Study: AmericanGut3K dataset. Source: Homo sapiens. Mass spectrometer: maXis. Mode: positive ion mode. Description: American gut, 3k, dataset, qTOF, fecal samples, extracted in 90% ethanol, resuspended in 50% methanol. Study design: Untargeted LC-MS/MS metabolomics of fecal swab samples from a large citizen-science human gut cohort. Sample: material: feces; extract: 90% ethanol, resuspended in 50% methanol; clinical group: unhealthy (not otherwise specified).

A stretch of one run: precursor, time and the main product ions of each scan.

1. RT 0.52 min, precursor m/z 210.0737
No.	Product m/z	Rel. Int. %
1	114.963	7
2	121.063	7
3	122.096	9
4	126.961	7
5	132.091	13
6	182.122	10
7	192.132	7
8	192.999	8
9	207.047	9
10	210.073	100

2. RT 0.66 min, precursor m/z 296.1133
No.	Product m/z	Rel. Int. %
1	89.057	5
2	118.087	5
3	121.064	100
4	122.066	8
5	135.035	5
6	152.058	20
7	195.126	5
8	208.107	6
9	211.081	7
10	273.092	5

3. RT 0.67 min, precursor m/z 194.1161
No.	Product m/z	Rel. Int. %
1	101.058	17
2	121.064	100
3	122.066	17
4	133.086	14
5	145.049	72
6	155.040	13
7	165.049	12
8	181.059	13
9	188.043	12
10	194.116	67

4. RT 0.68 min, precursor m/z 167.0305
No.	Product m/z	Rel. Int. %
1	84.086	14
2	89.059	37
3	102.087	9
4	112.964	9
5	122.974	9
6	125.980	9
7	133.084	9
8	143.974	11
9	151.095	100
10	155.050	11

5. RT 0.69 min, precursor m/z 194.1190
No.	Product m/z	Rel. Int. %
1	84.042	8
2	121.067	61
3	122.071	23
4	125.058	8
5	127.038	16
6	130.084	19
7	135.046	19
8	145.046	17
9	170.960	9
10	194.117	100

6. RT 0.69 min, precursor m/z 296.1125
No.	Product m/z	Rel. Int. %
1	107.050	7
2	119.048	7
3	121.064	83
4	122.070	10
5	152.056	19
6	208.093	12
7	230.144	9
8	233.988	8
9	279.104	8
10	296.109	100

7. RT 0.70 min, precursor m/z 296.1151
No.	Product m/z	Rel. Int. %
1	111.083	5
2	121.064	100
3	122.067	8
4	152.057	8
5	207.125	6
6	208.101	10
7	217.102	6
8	223.040	7
9	230.122	6
10	262.072	6

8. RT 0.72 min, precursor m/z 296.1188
No.	Product m/z	Rel. Int. %
1	95.051	5
2	121.005	7
3	121.065	100
4	122.067	19
5	136.080	8
6	152.056	11
7	175.092	5
8	178.068	6
9	204.107	8
10	233.094	8

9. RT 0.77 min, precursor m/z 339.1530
No.	Product m/z	Rel. Int. %
1	84.085	19
2	120.077	23
3	160.075	100
4	166.090	15
5	172.077	22
6	194.087	14
7	292.113	15
8	321.143	38
9	322.139	15
10	339.150	25

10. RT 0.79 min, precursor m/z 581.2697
No.	Product m/z	Rel. Int. %
1	111.053	15
2	126.057	19
3	186.123	12
4	204.086	24
5	215.102	15
6	232.127	29
7	435.208	100
8	443.084	11
9	579.200	18
10	581.262	40

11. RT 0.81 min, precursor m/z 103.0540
No.	Product m/z	Rel. Int. %
1	88.024	6
2	103.053	100

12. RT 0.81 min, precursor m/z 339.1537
No.	Product m/z	Rel. Int. %
1	120.066	15
2	120.083	14
3	160.075	100
4	161.078	20
5	266.105	12
6	292.116	11
7	293.124	12
8	321.139	37
9	322.142	12
10	339.151	46

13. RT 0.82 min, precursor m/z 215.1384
No.	Product m/z	Rel. Int. %
1	84.957	6
2	116.069	100
3	117.072	7
4	120.063	6
5	166.061	6
6	179.992	7
7	199.001	6
8	202.061	7
9	205.099	9
10	215.141	58

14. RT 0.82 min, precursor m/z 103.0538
No.	Product m/z	Rel. Int. %
1	79.018	5
2	103.054	100

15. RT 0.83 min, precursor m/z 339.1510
No.	Product m/z	Rel. Int. %
1	115.057	9
2	160.076	100
3	161.075	11
4	174.073	10
5	292.105	10
6	304.122	15
7	321.143	30
8	322.153	21
9	337.121	9
10	339.150	17

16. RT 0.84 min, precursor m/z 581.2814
No.	Product m/z	Rel. Int. %
1	126.055	17
2	187.087	13
3	214.106	18
4	215.102	23
5	232.127	28
6	434.664	11
7	435.207	100
8	436.215	13
9	437.214	15
10	579.254	12

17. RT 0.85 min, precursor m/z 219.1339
No.	Product m/z	Rel. Int. %
1	86.094	12
2	106.002	10
3	132.100	69
4	133.095	11
5	148.044	12
6	156.071	8
7	173.129	41
8	174.061	10
9	201.159	11
10	219.136	100

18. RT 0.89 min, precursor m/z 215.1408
No.	Product m/z	Rel. Int. %
1	97.967	10
2	115.970	11
3	116.042	9
4	116.069	100
5	131.043	15
6	136.060	10
7	174.182	8
8	187.094	10
9	193.004	9
10	215.140	92

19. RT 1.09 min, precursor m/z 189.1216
No.	Product m/z	Rel. Int. %
1	75.046	8
2	86.097	19
3	118.091	6
4	132.067	8
5	132.101	56
6	143.118	100
7	148.011	7
8	167.115	8
9	175.119	7
10	189.123	25

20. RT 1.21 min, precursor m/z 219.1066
No.	Product m/z	Rel. Int. %
1	90.052	30
2	98.023	13
3	120.138	9
4	129.021	12
5	146.015	11
6	158.098	12
7	202.100	9
8	203.184	15
9	217.104	100
10	219.106	61

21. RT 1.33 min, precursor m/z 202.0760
No.	Product m/z	Rel. Int. %
1	84.962	73
2	94.071	100
3	125.112	69
4	132.100	96
5	173.128	56
6	175.127	82
7	178.986	82
8	179.024	53
9	185.131	67
10	202.075	93

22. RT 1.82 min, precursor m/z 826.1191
No.	Product m/z	Rel. Int. %
1	188.070	26
2	205.097	19
3	249.895	5
4	289.946	5
5	329.957	7
6	393.966	8
7	475.991	5
8	622.029	100
9	623.026	18
10	624.022	7

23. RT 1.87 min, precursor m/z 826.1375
No.	Product m/z	Rel. Int. %
1	188.071	18
2	204.084	7
3	205.097	24
4	442.090	4
5	477.988	5
6	539.999	11
7	622.030	100
8	623.035	15
9	624.037	4
10	644.007	4

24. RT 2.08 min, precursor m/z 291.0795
No.	Product m/z	Rel. Int. %
1	159.074	10
2	189.125	10
3	205.092	12
4	231.081	37
5	245.066	9
6	249.039	10
7	251.078	10
8	266.920	10
9	289.087	100
10	291.082	98

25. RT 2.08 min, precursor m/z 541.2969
No.	Product m/z	Rel. Int. %
1	169.135	16
2	197.130	13
3	198.130	8
4	226.115	14
5	227.103	7
6	230.113	14
7	298.183	7
8	315.203	7
9	426.238	13
10	541.296	100

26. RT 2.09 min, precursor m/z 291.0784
No.	Product m/z	Rel. Int. %
1	156.079	7
2	159.031	7
3	221.070	9
4	231.081	12
5	240.144	7
6	247.086	7
7	251.136	8
8	283.159	6
9	289.090	100
10	291.074	32

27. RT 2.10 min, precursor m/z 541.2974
No.	Product m/z	Rel. Int. %
1	119.080	4
2	169.132	9
3	197.129	10
4	226.118	6
5	227.103	4
6	230.115	8
7	298.175	5
8	408.227	7
9	426.236	14
10	541.299	100

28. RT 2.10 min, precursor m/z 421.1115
No.	Product m/z	Rel. Int. %
1	132.101	7
2	133.087	12
3	149.027	8
4	195.068	8
5	244.036	6
6	287.141	7
7	303.116	10
8	303.155	7
9	328.068	7
10	421.112	100

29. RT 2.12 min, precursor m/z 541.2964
No.	Product m/z	Rel. Int. %
1	169.133	11
2	197.127	12
3	226.118	8
4	227.096	6
5	230.112	6
6	298.180	7
7	426.238	11
8	427.241	6
9	539.254	7
10	541.298	100

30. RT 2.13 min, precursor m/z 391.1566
No.	Product m/z	Rel. Int. %
1	86.099	8
2	253.129	7
3	258.140	7
4	303.143	78
5	347.170	7
6	348.170	6
7	355.183	13
8	374.174	6
9	375.214	5
10	391.158	100

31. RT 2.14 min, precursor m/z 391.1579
No.	Product m/z	Rel. Int. %
1	86.094	5
2	185.163	3
3	230.138	2
4	303.140	48
5	309.186	5
6	347.166	5
7	355.182	4
8	373.193	3
9	389.249	2
10	391.157	100

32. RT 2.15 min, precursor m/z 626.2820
No.	Product m/z	Rel. Int. %
1	245.943	4
2	246.925	4
3	267.942	6
4	329.959	4
5	342.171	6
6	540.005	4
7	541.009	8
8	622.033	8
9	623.031	100
10	624.037	17

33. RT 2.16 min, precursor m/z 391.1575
No.	Product m/z	Rel. Int. %
1	185.166	3
2	230.142	2
3	231.148	2
4	303.140	41
5	304.147	7
6	347.165	4
7	348.169	2
8	355.188	4
9	373.193	2
10	391.157	100

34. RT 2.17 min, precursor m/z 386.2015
No.	Product m/z	Rel. Int. %
1	87.044	15
2	129.051	19
3	133.087	18
4	177.110	12
5	239.142	11
6	245.103	19
7	333.158	25
8	351.166	100
9	352.168	15
10	386.202	14

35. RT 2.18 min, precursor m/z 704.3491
No.	Product m/z	Rel. Int. %
1	126.055	23
2	173.090	63
3	200.140	57
4	204.084	20
5	228.135	42
6	274.140	28
7	484.247	18
8	501.266	22
9	532.266	27
10	704.344	100

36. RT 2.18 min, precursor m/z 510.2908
No.	Product m/z	Rel. Int. %
1	126.054	9
2	183.151	14
3	203.103	21
4	204.087	14
5	211.146	19
6	300.155	37
7	308.200	10
8	397.185	10
9	397.212	9
10	510.292	100

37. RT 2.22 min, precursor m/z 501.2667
No.	Product m/z	Rel. Int. %
1	143.115	6
2	171.109	10
3	201.120	7
4	203.103	100
5	228.133	24
6	271.174	8
7	299.166	16
8	359.658	7
9	444.199	7
10	501.271	40

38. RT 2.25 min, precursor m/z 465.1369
No.	Product m/z	Rel. Int. %
1	86.098	4
2	256.101	4
3	260.140	4
4	283.152	5
5	283.173	8
6	284.170	4
7	287.133	4
8	431.174	4
9	463.111	4
10	465.137	100

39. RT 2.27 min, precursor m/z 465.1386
No.	Product m/z	Rel. Int. %
1	112.086	5
2	159.092	8
3	160.096	8
4	188.031	7
5	191.073	5
6	203.101	5
7	239.089	9
8	259.101	8
9	288.116	5
10	465.138	100

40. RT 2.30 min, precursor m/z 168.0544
No.	Product m/z	Rel. Int. %
1	84.958	12
2	117.035	9
3	126.046	6
4	129.105	6
5	132.983	6
6	139.051	20
7	147.038	14
8	148.058	16
9	150.060	9
10	168.055	100

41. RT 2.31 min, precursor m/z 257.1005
No.	Product m/z	Rel. Int. %
1	86.100	6
2	194.117	5
3	196.090	6
4	213.115	7
5	223.108	7
6	229.140	5
7	229.159	7
8	239.141	8
9	240.152	6
10	257.100	100

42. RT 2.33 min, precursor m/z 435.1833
No.	Product m/z	Rel. Int. %
1	97.032	4
2	136.080	5
3	177.124	3
4	331.229	3
5	346.082	4
6	347.169	41
7	391.182	3
8	417.187	14
9	418.203	5
10	435.181	100

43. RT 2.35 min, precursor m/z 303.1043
No.	Product m/z	Rel. Int. %
1	84.080	9
2	113.074	6
3	120.081	11
4	132.104	5
5	137.060	10
6	188.079	5
7	220.152	6
8	238.123	5
9	284.176	9
10	303.107	100

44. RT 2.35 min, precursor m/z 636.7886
No.	Product m/z	Rel. Int. %
1	126.056	12
2	138.054	33
3	144.066	14
4	186.077	20
5	204.087	100
6	205.088	25
7	280.166	13
8	347.153	18
9	555.769	15
10	634.276	21

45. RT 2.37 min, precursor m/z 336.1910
No.	Product m/z	Rel. Int. %
1	120.080	100
2	121.084	7
3	189.123	15
4	219.148	73
5	220.149	15
6	247.142	60
7	248.146	13
8	303.142	25
9	304.149	6
10	336.192	10

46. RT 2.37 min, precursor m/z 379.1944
No.	Product m/z	Rel. Int. %
1	158.082	4
2	161.089	4
3	199.078	4
4	259.100	6
5	260.141	11
6	310.822	4
7	331.134	5
8	369.720	6
9	377.141	27
10	379.193	100

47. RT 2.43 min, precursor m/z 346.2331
No.	Product m/z	Rel. Int. %
1	89.060	26
2	133.085	31
3	134.088	3
4	177.112	16
5	221.137	4
6	239.147	3
7	327.201	100
8	328.204	26
9	329.206	5
10	344.227	8

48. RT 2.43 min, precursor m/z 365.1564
No.	Product m/z	Rel. Int. %
1	275.110	3
2	319.132	4
3	363.162	100
4	365.158	30

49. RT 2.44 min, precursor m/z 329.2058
No.	Product m/z	Rel. Int. %
1	89.060	96
2	90.063	5
3	133.086	100
4	134.089	9
5	177.112	44
6	178.115	7
7	221.138	10
8	239.147	7
9	283.175	8
10	327.201	97

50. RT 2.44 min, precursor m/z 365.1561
No.	Product m/z	Rel. Int. %
1	305.158	13
2	306.162	3
3	363.162	100
4	365.157	23

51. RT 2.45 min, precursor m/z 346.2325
No.	Product m/z	Rel. Int. %
1	89.060	28
2	133.085	33
3	177.112	18
4	221.137	5
5	239.149	3
6	283.176	3
7	327.201	100
8	328.204	27
9	329.208	5
10	344.227	6

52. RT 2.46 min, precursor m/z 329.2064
No.	Product m/z	Rel. Int. %
1	89.059	89
2	90.062	6
3	133.085	100
4	134.088	8
5	177.112	39
6	178.114	5
7	221.138	7
8	239.148	6
9	283.174	7
10	327.201	90

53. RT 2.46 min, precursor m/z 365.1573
No.	Product m/z	Rel. Int. %
1	305.157	12
2	306.161	3
3	363.163	100
4	365.160	11

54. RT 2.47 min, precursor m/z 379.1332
No.	Product m/z	Rel. Int. %
1	164.106	3
2	189.044	4
3	245.182	3
4	256.010	3
5	261.130	3
6	319.134	13
7	341.206	3
8	377.072	3
9	377.142	100
10	379.136	57

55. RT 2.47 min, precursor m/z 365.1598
No.	Product m/z	Rel. Int. %
1	305.156	11
2	306.159	2
3	363.162	100
4	365.164	9

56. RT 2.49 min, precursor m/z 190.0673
No.	Product m/z	Rel. Int. %
1	105.069	5
2	120.079	6
3	134.967	7
4	139.054	10
5	146.039	5
6	149.964	6
7	161.064	14
8	167.978	6
9	177.047	4
10	190.067	100

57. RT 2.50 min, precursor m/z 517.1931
No.	Product m/z	Rel. Int. %
1	127.086	7
2	218.104	7
3	227.054	8
4	246.144	7
5	333.023	7
6	437.199	19
7	437.235	100
8	438.241	34
9	472.551	8
10	482.026	7

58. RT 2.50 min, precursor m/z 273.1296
No.	Product m/z	Rel. Int. %
1	84.041	8
2	84.081	20
3	87.041	8
4	129.101	11
5	147.064	8
6	152.149	8
7	211.141	8
8	228.114	10
9	271.247	11
10	273.132	100

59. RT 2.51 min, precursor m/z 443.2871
No.	Product m/z	Rel. Int. %
1	86.097	8
2	97.027	6
3	177.111	6
4	199.108	10
5	202.044	7
6	217.117	100
7	218.119	34
8	227.178	9
9	269.122	8
10	441.226	7

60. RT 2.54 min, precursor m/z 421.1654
No.	Product m/z	Rel. Int. %
1	84.045	5
2	219.060	4
3	227.115	6
4	229.097	4
5	242.082	6
6	297.142	4
7	314.150	4
8	319.140	7
9	385.229	4
10	421.167	100

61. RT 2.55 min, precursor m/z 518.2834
No.	Product m/z	Rel. Int. %
1	87.043	20
2	133.086	29
3	159.112	14
4	177.110	20
5	205.093	35
6	435.216	31
7	483.241	100
8	501.276	19
9	516.264	20
10	518.283	50

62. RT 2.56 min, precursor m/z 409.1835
No.	Product m/z	Rel. Int. %
1	319.135	2
2	363.158	4
3	407.188	100
4	409.185	44

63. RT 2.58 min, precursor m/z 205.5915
No.	Product m/z	Rel. Int. %
1	100.991	14
2	117.041	14
3	119.008	9
4	139.053	18
5	145.018	21
6	161.064	75
7	163.025	22
8	181.038	10
9	183.077	100
10	189.042	32

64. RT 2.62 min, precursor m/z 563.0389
No.	Product m/z	Rel. Int. %
1	187.106	4
2	214.954	3
3	241.083	2
4	271.036	2
5	293.014	100
6	294.018	14
7	295.008	6
8	481.260	41
9	482.268	14
10	483.262	3

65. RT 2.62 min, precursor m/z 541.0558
No.	Product m/z	Rel. Int. %
1	92.048	3
2	108.044	2
3	156.011	39
4	157.012	4
5	271.031	100
6	271.110	2
7	272.033	16
8	273.027	9
9	273.083	2
10	459.272	2

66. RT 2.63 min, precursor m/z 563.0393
No.	Product m/z	Rel. Int. %
1	133.085	4
2	187.110	6
3	221.143	4
4	293.014	100
5	294.017	11
6	295.004	3
7	479.244	8
8	481.262	24
9	482.262	5
10	527.273	11

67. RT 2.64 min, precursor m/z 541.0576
No.	Product m/z	Rel. Int. %
1	148.065	3
2	156.011	48
3	158.004	4
4	177.975	3
5	217.115	3
6	271.032	100
7	272.037	17
8	273.039	7
9	326.211	4
10	397.882	2

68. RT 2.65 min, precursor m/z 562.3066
No.	Product m/z	Rel. Int. %
1	113.024	8
2	131.035	11
3	133.085	8
4	187.107	8
5	271.042	10
6	293.013	100
7	295.002	8
8	481.263	17
9	527.267	21
10	562.307	56

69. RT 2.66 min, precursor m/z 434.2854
No.	Product m/z	Rel. Int. %
1	89.059	31
2	133.086	37
3	177.112	20
4	221.139	7
5	327.200	3
6	371.228	4
7	415.253	100
8	416.257	24
9	417.259	6
10	432.280	34

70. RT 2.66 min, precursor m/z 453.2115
No.	Product m/z	Rel. Int. %
1	451.215	100
2	453.210	47

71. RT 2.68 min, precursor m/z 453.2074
No.	Product m/z	Rel. Int. %
1	451.215	100
2	453.210	62

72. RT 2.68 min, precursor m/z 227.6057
No.	Product m/z	Rel. Int. %
1	100.988	10
2	139.051	19
3	145.017	34
4	161.065	40
5	163.029	15
6	183.079	31
7	189.044	52
8	205.091	100
9	207.054	32
10	225.061	11

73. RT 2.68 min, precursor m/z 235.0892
No.	Product m/z	Rel. Int. %
1	89.058	14
2	110.072	10
3	123.120	11
4	147.037	14
5	160.047	20
6	161.062	11
7	182.059	23
8	204.072	12
9	205.016	19
10	235.090	100

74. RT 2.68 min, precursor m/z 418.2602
No.	Product m/z	Rel. Int. %
1	89.059	83
2	90.063	23
3	133.085	100
4	134.089	35
5	177.112	39
6	178.115	22
7	221.138	9
8	222.141	11
9	415.254	11
10	416.257	91

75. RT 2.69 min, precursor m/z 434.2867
No.	Product m/z	Rel. Int. %
1	89.059	31
2	133.085	36
3	177.111	19
4	221.138	7
5	265.164	3
6	371.227	4
7	415.253	100
8	416.257	24
9	417.259	6
10	432.280	35

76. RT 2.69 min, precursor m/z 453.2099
No.	Product m/z	Rel. Int. %
1	393.208	8
2	451.214	100
3	453.210	28

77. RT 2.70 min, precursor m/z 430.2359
No.	Product m/z	Rel. Int. %
1	89.060	35
2	103.039	3
3	133.085	37
4	177.111	18
5	221.138	6
6	265.163	3
7	327.201	3
8	371.228	3
9	415.253	100
10	416.257	12

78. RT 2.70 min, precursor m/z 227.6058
No.	Product m/z	Rel. Int. %
1	89.061	15
2	124.991	12
3	139.054	19
4	145.020	10
5	161.066	39
6	163.026	19
7	183.078	57
8	189.039	19
9	205.092	100
10	207.055	32

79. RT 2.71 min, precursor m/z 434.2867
No.	Product m/z	Rel. Int. %
1	89.059	26
2	133.086	33
3	177.112	19
4	221.138	6
5	327.201	3
6	371.227	3
7	415.254	100
8	416.257	23
9	417.261	5
10	432.280	34

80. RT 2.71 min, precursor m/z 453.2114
No.	Product m/z	Rel. Int. %
1	393.210	11
2	451.214	100
3	453.212	13

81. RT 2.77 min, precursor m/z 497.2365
No.	Product m/z	Rel. Int. %
1	393.203	2
2	451.217	2
3	495.241	100
4	497.238	57

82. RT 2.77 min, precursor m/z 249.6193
No.	Product m/z	Rel. Int. %
1	145.016	18
2	161.063	23
3	163.027	29
4	174.074	16
5	183.076	16
6	189.044	31
7	205.090	31
8	207.054	26
9	227.102	100
10	233.069	38

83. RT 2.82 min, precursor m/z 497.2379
No.	Product m/z	Rel. Int. %
1	437.236	10
2	495.241	100
3	497.240	11

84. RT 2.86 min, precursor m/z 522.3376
No.	Product m/z	Rel. Int. %
1	89.060	41
2	133.085	46
3	177.112	22
4	221.137	7
5	265.163	5
6	503.306	100
7	504.310	23
8	505.310	5
9	520.332	91
10	522.338	5

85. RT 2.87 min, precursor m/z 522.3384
No.	Product m/z	Rel. Int. %
1	89.060	32
2	133.086	36
3	177.112	20
4	221.138	7
5	265.164	5
6	503.306	100
7	504.310	24
8	505.311	5
9	520.333	99
10	522.337	6

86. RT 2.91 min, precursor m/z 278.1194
No.	Product m/z	Rel. Int. %
1	146.050	9
2	147.039	9
3	159.047	18
4	174.070	11
5	203.076	9
6	205.015	10
7	227.105	12
8	234.083	10
9	251.087	10
10	278.122	100

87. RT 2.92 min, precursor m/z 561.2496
No.	Product m/z	Rel. Int. %
1	147.064	5
2	503.301	8
3	543.305	5
4	547.310	6
5	547.349	8
6	558.204	5
7	558.236	8
8	558.322	10
9	559.212	6
10	561.250	100

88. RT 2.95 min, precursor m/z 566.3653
No.	Product m/z	Rel. Int. %
1	89.059	24
2	133.085	27
3	177.112	13
4	221.137	5
5	265.164	3
6	547.333	65
7	548.336	15
8	549.338	4
9	564.359	100
10	566.366	6

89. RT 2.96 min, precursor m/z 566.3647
No.	Product m/z	Rel. Int. %
1	89.060	23
2	133.086	27
3	177.111	14
4	221.138	5
5	265.164	4
6	547.332	68
7	548.336	17
8	549.338	5
9	564.359	100
10	566.363	7

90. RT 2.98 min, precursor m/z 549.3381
No.	Product m/z	Rel. Int. %
1	89.059	68
2	133.085	87
3	134.089	6
4	177.111	49
5	221.137	18
6	265.164	9
7	309.190	8
8	503.306	6
9	547.332	100
10	549.341	6

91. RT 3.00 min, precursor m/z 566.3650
No.	Product m/z	Rel. Int. %
1	89.060	32
2	133.085	29
3	177.112	14
4	221.139	4
5	265.165	4
6	547.333	66
7	548.335	17
8	549.340	4
9	564.359	100
10	566.366	6

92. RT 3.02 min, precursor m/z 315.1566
No.	Product m/z	Rel. Int. %
1	89.057	3
2	133.087	4
3	145.015	4
4	161.064	4
5	189.042	6
6	196.084	3
7	233.070	10
8	277.093	4
9	293.144	10
10	315.156	100

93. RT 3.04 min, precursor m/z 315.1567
No.	Product m/z	Rel. Int. %
1	89.059	5
2	133.085	4
3	144.077	4
4	145.018	5
5	166.092	6
6	189.042	4
7	233.071	6
8	271.129	4
9	293.142	9
10	315.157	100

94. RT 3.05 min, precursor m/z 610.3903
No.	Product m/z	Rel. Int. %
1	89.060	20
2	133.086	21
3	177.112	10
4	221.138	3
5	309.190	2
6	591.359	44
7	592.362	13
8	593.364	3
9	608.385	100
10	610.391	7

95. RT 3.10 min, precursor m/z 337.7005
No.	Product m/z	Rel. Int. %
1	89.060	100
2	133.085	67
3	144.078	50
4	166.089	69
5	188.103	66
6	210.114	28
7	232.131	45
8	251.080	30
9	315.156	38
10	329.186	41

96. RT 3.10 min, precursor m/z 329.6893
No.	Product m/z	Rel. Int. %
1	89.059	100
2	133.085	43
3	144.078	37
4	166.090	58
5	173.075	5
6	175.097	5
7	177.113	23
8	188.101	22
9	210.115	15
10	221.141	8

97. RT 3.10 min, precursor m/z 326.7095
No.	Product m/z	Rel. Int. %
1	80.054	14
2	89.060	100
3	133.085	61
4	144.077	28
5	155.098	18
6	166.089	19
7	177.110	37
8	188.106	14
9	221.139	16
10	318.200	12

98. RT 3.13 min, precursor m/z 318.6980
No.	Product m/z	Rel. Int. %
1	80.055	18
2	87.041	7
3	89.060	100
4	102.067	38
5	124.081	28
6	133.085	91
7	134.089	8
8	146.093	16
9	155.099	36
10	177.111	41

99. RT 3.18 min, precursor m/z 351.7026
No.	Product m/z	Rel. Int. %
1	89.059	100
2	133.085	60
3	135.089	4
4	144.077	69
5	166.090	69
6	175.095	5
7	177.111	31
8	188.103	36
9	210.116	13
10	232.130	8

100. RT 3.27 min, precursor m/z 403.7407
No.	Product m/z	Rel. Int. %
1	89.059	100
2	133.085	78
3	144.077	28
4	166.090	63
5	177.112	33
6	188.103	52
7	210.117	28
8	232.128	26
9	384.239	25
10	395.226	49

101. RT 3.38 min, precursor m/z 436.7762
No.	Product m/z	Rel. Int. %
1	89.060	100
2	133.085	100
3	155.098	22
4	177.112	85
5	188.104	13
6	199.125	31
7	221.139	34
8	243.152	14
9	428.264	20
10	435.221	28

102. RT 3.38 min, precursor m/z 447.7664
No.	Product m/z	Rel. Int. %
1	89.059	79
2	133.085	100
3	166.091	23
4	177.112	62
5	188.104	29
6	221.137	31
7	232.129	30
8	254.143	20
9	428.264	24
10	439.253	43

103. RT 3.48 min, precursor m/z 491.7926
No.	Product m/z	Rel. Int. %
1	89.059	100
2	133.085	65
3	144.078	28
4	166.091	29
5	177.111	71
6	188.102	24
7	221.139	36
8	232.128	19
9	480.806	33
10	483.278	50

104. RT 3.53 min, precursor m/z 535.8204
No.	Product m/z	Rel. Int. %
1	89.060	79
2	133.085	97
3	177.110	48
4	188.104	38
5	254.142	28
6	524.832	34
7	525.330	30
8	527.305	100
9	527.806	34
10	535.820	55

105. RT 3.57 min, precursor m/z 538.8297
No.	Product m/z	Rel. Int. %
1	87.043	10
2	89.059	76
3	124.080	11
4	133.085	100
5	155.097	17
6	177.111	53
7	199.125	26
8	221.139	26
9	243.153	12
10	535.824	9

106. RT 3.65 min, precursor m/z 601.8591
No.	Product m/z	Rel. Int. %
1	89.060	77
2	133.085	58
3	177.111	39
4	590.868	47
5	591.370	30
6	593.346	54
7	593.845	25
8	599.381	42
9	599.884	32
10	601.858	100

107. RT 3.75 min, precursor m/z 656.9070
No.	Product m/z	Rel. Int. %
1	89.059	92
2	103.040	19
3	131.069	26
4	133.085	100
5	177.112	68
6	221.136	42
7	243.152	32
8	653.376	23
9	655.348	31
10	656.908	28

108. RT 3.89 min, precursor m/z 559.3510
No.	Product m/z	Rel. Int. %
1	133.084	9
2	177.111	6
3	215.127	100
4	216.131	9
5	259.156	12
6	303.181	14
7	523.310	22
8	524.310	8
9	541.323	18
10	559.352	20

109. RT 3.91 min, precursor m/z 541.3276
No.	Product m/z	Rel. Int. %
1	89.060	79
2	124.081	20
3	133.085	68
4	166.091	17
5	177.112	60
6	215.127	100
7	221.135	16
8	259.153	16
9	303.176	16
10	523.314	32

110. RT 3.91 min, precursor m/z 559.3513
No.	Product m/z	Rel. Int. %
1	89.059	29
2	133.085	25
3	177.112	20
4	215.127	100
5	221.139	12
6	259.155	16
7	523.312	23
8	541.321	25
9	557.317	12
10	559.348	17

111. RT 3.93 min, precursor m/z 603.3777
No.	Product m/z	Rel. Int. %
1	89.060	13
2	133.085	8
3	215.128	100
4	216.131	12
5	259.153	16
6	303.179	17
7	347.206	7
8	567.335	16
9	585.350	16
10	603.381	28

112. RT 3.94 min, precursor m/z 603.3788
No.	Product m/z	Rel. Int. %
1	89.059	8
2	133.085	9
3	215.128	100
4	216.131	10
5	259.154	13
6	303.180	11
7	567.335	15
8	585.347	20
9	586.344	6
10	603.382	21

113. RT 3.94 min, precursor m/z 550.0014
No.	Product m/z	Rel. Int. %
1	80.055	13
2	87.043	10
3	89.059	65
4	124.080	36
5	131.073	9
6	133.085	100
7	155.099	26
8	177.112	52
9	199.125	22
10	221.140	24

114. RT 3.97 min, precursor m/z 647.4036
No.	Product m/z	Rel. Int. %
1	89.061	10
2	133.086	13
3	197.116	6
4	215.127	100
5	216.131	10
6	259.154	17
7	303.178	12
8	611.364	7
9	629.377	10
10	647.406	26

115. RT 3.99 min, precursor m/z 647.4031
No.	Product m/z	Rel. Int. %
1	89.059	9
2	133.086	8
3	197.119	7
4	215.127	100
5	216.131	12
6	259.156	12
7	303.181	18
8	611.369	12
9	629.377	12
10	647.405	32

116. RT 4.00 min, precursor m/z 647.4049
No.	Product m/z	Rel. Int. %
1	89.059	18
2	133.085	18
3	215.127	100
4	216.128	11
5	259.152	15
6	303.181	21
7	347.208	7
8	611.363	13
9	629.374	17
10	647.403	39

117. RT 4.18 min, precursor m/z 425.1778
No.	Product m/z	Rel. Int. %
1	117.098	14
2	119.087	14
3	223.129	11
4	235.053	12
5	245.115	11
6	283.157	17
7	307.148	10
8	365.156	13
9	379.215	10
10	425.180	100

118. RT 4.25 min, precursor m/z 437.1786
No.	Product m/z	Rel. Int. %
1	111.082	13
2	123.085	10
3	126.020	9
4	177.124	14
5	179.102	16
6	244.131	10
7	257.117	10
8	325.688	10
9	396.239	14
10	437.174	100
